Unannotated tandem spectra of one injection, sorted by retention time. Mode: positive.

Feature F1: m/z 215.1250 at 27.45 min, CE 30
215.1250,999
128.9517,73

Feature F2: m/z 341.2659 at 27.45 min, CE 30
341.2651,999
129.9562,216
76.9344,191
58.0250,205

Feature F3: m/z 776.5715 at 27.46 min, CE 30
669.5327,164
603.6310,162
397.9647,150
212.0564,999
212.0465,152
196.0921,131
173.1980,126
138.8847,119
133.0855,590
117.0071,115
89.9442,136
89.0600,765
67.9606,115

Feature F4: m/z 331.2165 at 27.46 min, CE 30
331.2166,710
235.9078,89
211.0532,170
211.0393,999
211.0296,163
146.0597,82
132.9131,90
75.9704,94
73.0715,83
58.9331,105
51.0196,81

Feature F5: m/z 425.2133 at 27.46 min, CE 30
425.2155,999
266.8824,968
255.9653,966
62.9852,886
50.9067,890

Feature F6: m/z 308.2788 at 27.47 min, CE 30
302.5533,220
213.1383,999
146.9391,143
83.7656,145
81.5399,145

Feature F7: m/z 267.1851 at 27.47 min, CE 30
267.1852,999
220.8100,151
219.1220,178
207.1111,154
203.8558,160
185.9034,357
183.0914,477
161.9970,265
125.1118,156
99.0171,195
85.0762,169
78.1123,165
52.9053,168

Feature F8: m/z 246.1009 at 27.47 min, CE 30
241.1319,124
211.0887,226
211.0764,999
160.0250,129

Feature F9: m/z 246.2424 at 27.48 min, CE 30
246.2421,999
222.6544,56
210.6659,591
198.8386,47
186.6620,46
75.3959,45
75.0925,53
64.8124,42
51.6049,45
50.3879,42

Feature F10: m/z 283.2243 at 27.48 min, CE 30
283.2245,166
246.8095,128
212.2356,999
194.2278,145
133.0853,139
101.8916,157
89.0600,841
83.9273,135
83.9034,144

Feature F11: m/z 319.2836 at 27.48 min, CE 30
298.3090,456
89.0601,999
79.9315,404
74.8761,455
54.9753,419

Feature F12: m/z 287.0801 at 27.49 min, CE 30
211.6702,134
211.6663,218
211.6535,999
208.7258,112
186.4939,111
179.5176,140
177.0670,802
162.3850,124
89.9037,129
62.6823,113
55.4577,107
53.1793,115

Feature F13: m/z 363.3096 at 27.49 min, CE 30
264.1371,538
210.1498,527
180.7829,598
156.0812,532
94.9353,546
89.0599,999
54.9281,468

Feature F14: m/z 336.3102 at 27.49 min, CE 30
292.8314,119
230.8096,132
220.8049,137
212.0471,999
165.9440,112
151.0962,136
150.0962,118
89.0599,265
78.1028,108
58.9984,101

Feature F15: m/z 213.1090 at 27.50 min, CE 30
213.1115,244
211.0954,999
211.0824,365
130.8780,121
106.9567,116
98.9100,112
92.0548,120
90.9831,109
88.0760,180
68.9619,112

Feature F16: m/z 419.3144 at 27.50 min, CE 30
159.8357,897
135.8468,999
87.0846,777
72.0350,915
50.9508,905

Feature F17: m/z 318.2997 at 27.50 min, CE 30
318.3000,999
264.8713,353
153.1034,358
84.0964,372
51.9184,307

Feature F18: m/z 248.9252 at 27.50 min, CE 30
225.9089,843
212.1214,999
212.1085,803
202.8933,932
188.8515,229
102.0671,215
78.0823,253
53.0037,248

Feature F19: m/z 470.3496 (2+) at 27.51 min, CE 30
922.3725,155
605.4960,175
363.8595,139
359.6776,162
325.7107,148
319.1917,129
311.8012,163
302.5560,320
213.1456,999
203.2441,158
185.1837,154
105.1959,143
101.8605,144
89.0600,202
81.6732,123
65.9332,126

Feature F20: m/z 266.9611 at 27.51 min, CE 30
237.2662,671
185.9036,999
183.0919,983
177.0299,692
167.9958,756
70.0474,616
64.0818,664
55.9559,559

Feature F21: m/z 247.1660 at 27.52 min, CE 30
233.9013,96
211.0396,822
163.9943,63
124.0868,999
121.8844,71

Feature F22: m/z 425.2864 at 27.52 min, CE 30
425.2866,999
269.1274,195
256.8734,200
148.0445,207
89.0601,376
84.0583,192

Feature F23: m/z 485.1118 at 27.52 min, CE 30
445.2084,947
403.4959,848
294.2956,999
261.9810,967
235.2774,865
228.8722,851
215.2675,864
213.8281,810
205.1703,993
142.9853,969
139.0068,760
111.0888,755
55.9102,935

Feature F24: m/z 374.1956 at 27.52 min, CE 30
341.0244,846
267.2904,864
194.2086,903
177.2141,872
144.0879,999
110.0520,800
106.9270,845
89.0704,859
54.9191,842
52.9034,777

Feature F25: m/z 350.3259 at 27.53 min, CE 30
310.8478,766
303.7290,792
128.9809,925
95.0660,774
89.0599,999
61.9496,797
55.9682,732

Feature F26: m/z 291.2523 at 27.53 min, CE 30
288.7261,990
249.2351,947
216.7808,999
119.0738,927
74.9833,982

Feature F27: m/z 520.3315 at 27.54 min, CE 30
307.7298,212
283.9428,225
257.2462,230
227.8774,238
219.0122,260
217.1483,210
214.8959,999
214.8840,448
201.2584,244
135.9837,215
93.8935,257
92.0017,238
89.0602,290
55.0473,225

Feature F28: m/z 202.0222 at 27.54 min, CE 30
179.0064,999
171.9783,121
167.1061,206
159.1758,134
57.0559,133

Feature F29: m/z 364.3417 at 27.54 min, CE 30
341.7525,861
305.9220,703
296.3634,999
263.0417,770
248.2242,703
224.1194,731
197.1711,792
140.1132,651
127.9946,859

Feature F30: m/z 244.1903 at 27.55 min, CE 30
214.2983,999
202.8697,284
156.2589,230
151.3776,231
149.2633,193
130.4009,201
127.9588,217
126.7261,272
103.7899,187
83.8259,202
75.6856,235
72.7011,196
72.2689,183
69.9072,207
64.7422,231
63.6448,191
59.6553,235
55.6143,193
50.3009,191

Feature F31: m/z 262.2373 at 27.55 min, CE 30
262.2369,999
218.9177,309
161.9425,293
119.9651,288
90.9769,663

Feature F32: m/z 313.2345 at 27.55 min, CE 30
313.2338,999
265.9181,377
249.8629,430
206.0276,367
159.0143,342
93.0489,424
91.0544,477
62.0624,372
61.9736,348

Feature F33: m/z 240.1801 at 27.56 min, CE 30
211.2490,141
211.2385,999
125.9704,92
89.0601,124

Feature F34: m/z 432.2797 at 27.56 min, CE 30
380.7580,469
194.0530,431
191.0650,438
94.9175,406
89.0602,999

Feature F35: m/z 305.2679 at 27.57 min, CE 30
210.2469,999
207.0506,65
181.1951,62
89.0601,204

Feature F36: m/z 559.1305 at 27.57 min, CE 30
474.9312,184
371.6055,178
302.5630,333
300.5177,171
214.3018,999
191.7276,208
178.6502,168
153.3735,201
132.5587,185
128.0251,162
70.2318,147
56.5511,213
52.2894,178

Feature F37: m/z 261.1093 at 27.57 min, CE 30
261.1089,999
258.9489,44
213.7890,159
213.7767,94
144.0749,39
51.9031,35

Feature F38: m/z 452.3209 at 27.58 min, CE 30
282.3064,443
235.1178,485
185.8341,457
161.1476,528
107.0019,467
89.0602,999
68.0765,416
54.9041,500

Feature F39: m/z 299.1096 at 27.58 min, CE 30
267.9642,318
246.2678,279
214.2576,371
214.2456,999
117.1283,282
65.0374,235

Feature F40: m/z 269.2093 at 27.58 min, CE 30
163.2015,999
116.0152,804
96.0468,731
80.0585,980

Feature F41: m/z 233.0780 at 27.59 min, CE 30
233.0785,999
164.0710,208
64.0875,241
56.9425,208

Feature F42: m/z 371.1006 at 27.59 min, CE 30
310.3460,200
271.0557,186
249.2553,195
229.2082,227
227.8533,189
214.1326,999
194.8649,181
161.0696,181
124.1275,195
110.9858,195
91.0577,347
91.0473,161
89.0601,354
85.0767,249
76.9329,165
73.0473,324

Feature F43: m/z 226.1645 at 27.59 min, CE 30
185.0230,766
162.0079,582
161.9698,815
143.9968,999
143.9591,817
114.9560,526
90.0030,501
88.9317,576

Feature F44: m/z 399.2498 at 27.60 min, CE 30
389.3169,757
387.3931,999
198.8222,764
141.8366,900
85.9639,755
57.0704,986

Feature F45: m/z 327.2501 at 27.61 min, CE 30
327.2499,999
256.1875,262
198.0969,307
133.0858,360
99.0808,235
89.0600,489
56.9123,250
50.0169,231

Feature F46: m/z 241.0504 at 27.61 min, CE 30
241.0507,658
209.0515,539
200.1545,663
177.0080,999
135.1693,487

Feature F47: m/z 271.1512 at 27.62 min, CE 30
271.1510,813
229.1042,174
224.2165,114
211.9060,999
211.8943,242
198.1182,110
146.8125,119
143.1415,115
81.8883,133

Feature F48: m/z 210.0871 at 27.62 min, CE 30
168.0764,999
81.9445,164
74.0500,160
55.0373,177

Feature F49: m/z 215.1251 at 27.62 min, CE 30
215.1249,999
132.9360,96
84.8839,86
78.0458,91

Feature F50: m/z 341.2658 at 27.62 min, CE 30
341.2653,519
321.4048,158
302.5609,276
288.6111,140
283.4942,184
212.8290,999
189.4882,149
171.5825,167
156.8010,145
93.5401,160
87.6763,127
81.4605,133
75.5915,138
53.2993,130
50.8059,165

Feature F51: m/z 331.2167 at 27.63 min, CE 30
331.2166,999
287.0244,112
240.1886,107
128.0398,124
100.0175,100

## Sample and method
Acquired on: Thermo Q Exactive HF-X Orbitrap
This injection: run type: pooled QC; method: reversed phase C30, polarity switching; chromatography: Reversed phase; Thermo Accucore C30 (150 x 2.1 mm, 2.6 µm); material: Blood (plasma); sec fraction: QC Pool; sample source: Plasma VLDL Fraction
Study: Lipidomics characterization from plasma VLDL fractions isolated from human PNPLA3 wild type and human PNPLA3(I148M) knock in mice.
